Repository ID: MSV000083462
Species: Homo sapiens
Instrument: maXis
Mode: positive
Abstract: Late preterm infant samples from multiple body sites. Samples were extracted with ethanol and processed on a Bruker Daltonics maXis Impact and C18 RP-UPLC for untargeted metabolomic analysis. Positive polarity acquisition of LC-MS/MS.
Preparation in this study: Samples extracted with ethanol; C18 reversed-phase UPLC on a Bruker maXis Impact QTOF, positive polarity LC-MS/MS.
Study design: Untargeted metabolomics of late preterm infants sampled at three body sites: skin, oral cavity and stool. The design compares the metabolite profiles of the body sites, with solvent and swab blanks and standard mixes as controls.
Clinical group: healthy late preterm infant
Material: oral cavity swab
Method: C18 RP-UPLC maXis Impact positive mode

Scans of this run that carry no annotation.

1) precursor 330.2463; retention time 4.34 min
149.0683 / 100
209.1286 / 57
105.0397 / 27
125.0668 / 19
191.1171 / 11
163.1211 / 9
181.1320 / 7
295.2072 / 7
127.1188 / 7
155.1164 / 6
210.1335 / 6
150.0707 / 5
149.1044 / 4
121.0716 / 4
135.1244 / 4
277.1960 / 4
123.0879 / 3
97.0707 / 3

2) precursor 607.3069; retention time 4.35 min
145.0577 / 100
127.0452 / 86
103.0445 / 71
107.0548 / 33
349.1976 / 24
85.0339 / 20
335.2006 / 20
247.0956 / 18
391.2108 / 17
373.1991 / 17
169.0587 / 16
173.0692 / 15
163.0699 / 14
307.1860 / 13
291.1726 / 12
187.1226 / 12
109.0352 / 11
365.1527 / 11

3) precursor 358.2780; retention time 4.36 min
163.0833 / 100
105.0392 / 96
164.0872 / 12
209.1289 / 11
95.0536 / 8
153.0973 / 7
125.1026 / 5
177.1001 / 5
123.0860 / 5
135.0877 / 5
127.1158 / 5
106.0439 / 5
165.1382 / 5
111.0867 / 4
91.0587 / 4
119.0905 / 4
155.1131 / 4
165.0988 / 4

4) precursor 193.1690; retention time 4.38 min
135.1238 / 100
107.0911 / 84
136.0829 / 53
91.0587 / 49
93.0738 / 46
105.0761 / 45
133.1085 / 42
119.0922 / 31
135.0517 / 25
94.0701 / 21
105.0507 / 21
95.0537 / 16
137.1039 / 14
119.0680 / 11
108.0954 / 11
136.1289 / 10
131.0940 / 10
175.1585 / 9

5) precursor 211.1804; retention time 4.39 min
105.0395 / 100
149.0677 / 51
135.1237 / 19
107.0910 / 12
95.0543 / 11
133.1083 / 11
119.0923 / 8
99.0491 / 8
93.0755 / 8
91.0594 / 6
106.0442 / 6
95.0911 / 6
105.0752 / 6
77.0430 / 6
150.0712 / 5
97.0704 / 4
81.0742 / 4
109.1066 / 3

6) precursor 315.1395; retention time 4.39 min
149.0677 / 100
105.0394 / 36
150.0706 / 11
106.0424 / 2
267.1418 / 2
211.0883 / 2
215.0689 / 2
95.0557 / 1

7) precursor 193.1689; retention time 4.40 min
135.1241 / 100
107.0900 / 87
91.0595 / 65
105.0755 / 50
93.0750 / 44
133.1079 / 40
136.0829 / 33
119.0908 / 25
79.0585 / 19
135.0502 / 16
105.0503 / 14
119.0660 / 14
107.0535 / 13
95.0526 / 12
120.0997 / 11
131.0910 / 10
136.1289 / 10
147.1248 / 9

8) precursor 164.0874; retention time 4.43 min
105.0402 / 100
95.0543 / 32
77.0434 / 19
106.0440 / 10
79.0600 / 2
96.0569 / 1

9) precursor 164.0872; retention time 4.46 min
105.0405 / 100
95.0543 / 28
77.0431 / 21
106.0424 / 8
78.0465 / 2
96.0574 / 2

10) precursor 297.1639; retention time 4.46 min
135.0509 / 100
225.1023 / 95
107.0545 / 79
133.0716 / 45
120.0635 / 33
129.0759 / 32
215.0330 / 27
105.0395 / 26
91.0584 / 20
119.0550 / 19
197.0209 / 19
226.1053 / 18
137.0661 / 17
105.0747 / 14
131.0916 / 14
125.0660 / 12
227.1179 / 12
131.0559 / 11

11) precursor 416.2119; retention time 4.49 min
149.0673 / 100
105.0390 / 14
150.0703 / 11
145.0565 / 8
89.0649 / 6
99.0488 / 6
193.0964 / 5
233.1103 / 4
167.0784 / 3
101.0289 / 2
337.1456 / 2
155.1143 / 2
125.1026 / 1
191.0778 / 1
163.1181 / 1
125.0668 / 1
123.0870 / 1
127.1198 / 1

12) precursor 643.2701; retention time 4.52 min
191.0796 / 100
181.0583 / 86
167.0782 / 44
417.1732 / 22
192.0828 / 16
149.0667 / 14
385.1494 / 14
263.1058 / 13
208.0853 / 12
235.1094 / 11
587.2710 / 11
233.0904 / 10
569.2550 / 9
387.1644 / 9
182.0636 / 9
163.0824 / 9
205.0957 / 8
153.0614 / 8

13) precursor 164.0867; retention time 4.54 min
105.0402 / 100
95.0539 / 33
77.0429 / 21
106.0436 / 8
96.0574 / 2
78.0464 / 2

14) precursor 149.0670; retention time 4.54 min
105.0401 / 100
95.0541 / 28
77.0431 / 27
149.0658 / 14
106.0420 / 7
96.0556 / 2

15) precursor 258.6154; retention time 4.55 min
105.0388 / 100
215.0332 / 56
197.0220 / 38
163.0833 / 29
179.0098 / 22
106.0424 / 9
160.9991 / 9
216.0367 / 6
95.0543 / 5
211.0379 / 4
164.0864 / 4
233.0454 / 4
198.0255 / 3
229.0485 / 3
77.0432 / 3
193.0260 / 2
133.0249 / 2
209.0797 / 2

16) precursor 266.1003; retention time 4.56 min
105.0391 / 100
150.9914 / 80
169.0033 / 44
253.0292 / 27
209.0369 / 24
148.9963 / 22
212.9947 / 15
130.9837 / 14
163.0828 / 11
200.9934 / 9
191.0249 / 9
106.0436 / 8
132.9798 / 8
249.1559 / 7
126.9905 / 6
187.0130 / 6
151.9951 / 6
146.9784 / 6

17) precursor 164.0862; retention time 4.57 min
105.0399 / 100
95.0536 / 32
77.0427 / 22
106.0433 / 8
96.0563 / 2
78.0458 / 1

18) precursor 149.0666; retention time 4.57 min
105.0398 / 100
95.0541 / 24
149.0657 / 18
77.0419 / 18
106.0446 / 8
96.0574 / 3
91.0595 / 2

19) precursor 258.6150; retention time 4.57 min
105.0386 / 100
215.0327 / 45
163.0828 / 30
197.0212 / 27
179.0104 / 19
106.0421 / 10
160.9987 / 9
216.0349 / 4
95.0535 / 4
198.0252 / 3
164.0854 / 3
211.0371 / 3
233.0450 / 3
229.0485 / 3
133.0224 / 3
209.0796 / 2
77.0430 / 2
191.0671 / 2

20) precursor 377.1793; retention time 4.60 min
258.1139 / 100
215.0328 / 68
295.0991 / 45
197.0217 / 43
179.0104 / 25
105.0381 / 23
313.1103 / 21
197.0934 / 19
209.0782 / 14
160.9992 / 10
191.0684 / 9
277.0884 / 8
145.0773 / 6
206.0988 / 6
255.0658 / 6
296.1028 / 6
216.0374 / 6
233.0454 / 5

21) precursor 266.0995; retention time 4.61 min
150.9917 / 100
169.0024 / 64
105.0385 / 54
212.9951 / 42
253.0281 / 33
209.0354 / 30
148.9958 / 18
191.0234 / 13
194.9819 / 11
163.0833 / 11
231.0054 / 10
205.0242 / 8
151.9939 / 8
207.0394 / 7
146.9802 / 7
132.9795 / 7
134.9959 / 6
167.0070 / 6

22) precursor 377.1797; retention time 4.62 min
258.1137 / 100
215.0326 / 73
295.0989 / 56
197.0212 / 44
313.1107 / 30
105.0386 / 25
197.0927 / 25
179.0100 / 24
206.0977 / 13
209.0781 / 11
160.9989 / 11
191.0676 / 11
277.0880 / 10
145.0766 / 9
296.1032 / 8
255.0667 / 6
259.1163 / 5
216.0366 / 5

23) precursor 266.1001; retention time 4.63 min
150.9909 / 100
169.0025 / 46
105.0391 / 38
212.9952 / 33
253.0275 / 32
209.0359 / 29
151.9948 / 11
231.0062 / 10
205.0256 / 9
148.9941 / 8
207.0404 / 7
194.9827 / 7
191.0238 / 7
132.9797 / 7
126.9901 / 6
170.0061 / 5
95.0541 / 5
106.0427 / 5

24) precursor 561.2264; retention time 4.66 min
323.0943 / 100
341.1053 / 74
313.1100 / 66
261.1220 / 43
295.0988 / 40
215.0325 / 40
197.0212 / 20
321.1834 / 18
324.0978 / 17
323.1967 / 16
314.1127 / 14
353.2463 / 12
179.0102 / 12
559.3423 / 11
325.2123 / 10
296.1005 / 10
262.1169 / 8
167.0776 / 8

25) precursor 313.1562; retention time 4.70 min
295.1448 / 100
149.0657 / 70
225.0638 / 35
105.0377 / 27
296.1488 / 18
199.0836 / 15
241.0948 / 13
227.0793 / 11
213.0636 / 9
211.0851 / 7
197.0677 / 7
226.0678 / 6
129.0750 / 6
198.0753 / 5
238.1091 / 5
141.0757 / 5
107.0536 / 4
169.0721 / 4

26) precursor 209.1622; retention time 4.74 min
105.0378 / 100
149.0659 / 55
95.0539 / 11
77.0422 / 8
105.0744 / 3
99.0487 / 3
150.0669 / 2
93.0730 / 2
106.0432 / 2
133.1086 / 2
135.1205 / 2
151.1185 / 2
91.0583 / 1
95.0878 / 1
149.0366 / 1
79.0574 / 1
121.1082 / 1

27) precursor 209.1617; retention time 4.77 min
105.0379 / 100
149.0652 / 51
95.0518 / 12
77.0425 / 8
150.0693 / 3
105.0739 / 3
106.0429 / 3
193.0801 / 2
91.0576 / 2
133.1048 / 2
169.0837 / 2
119.0902 / 2
149.0997 / 2
107.0914 / 2
109.1074 / 2
141.0282 / 2

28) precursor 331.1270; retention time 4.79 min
149.0654 / 100
105.0373 / 33
331.1271 / 15
150.0686 / 14
215.0305 / 3
106.0393 / 2
272.0878 / 2
95.0884 / 2
81.0728 / 2
135.1222 / 2
268.0873 / 2
109.1054 / 2
121.1034 / 2
95.0532 / 2
141.0959 / 1
290.0956 / 1
107.0541 / 1
294.0993 / 1

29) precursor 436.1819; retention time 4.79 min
245.1477 / 100
227.1364 / 95
436.1818 / 93
189.1193 / 65
125.1010 / 62
235.1398 / 60
171.1084 / 48
377.1725 / 38
175.1181 / 32
433.2722 / 28
97.1051 / 20
228.1408 / 17
236.1444 / 16
433.2333 / 16
133.1063 / 15
317.1495 / 15
415.2498 / 14
107.0884 / 13

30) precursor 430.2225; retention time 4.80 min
227.1353 / 100
245.1476 / 98
189.1188 / 73
125.1001 / 71
149.0652 / 52
171.1073 / 34
235.1421 / 30
97.1056 / 25
175.1188 / 20
415.2496 / 17
133.1060 / 12
397.2361 / 11
107.0898 / 10
153.0967 / 10
246.1518 / 9
143.1124 / 7
135.0844 / 7
105.0370 / 6
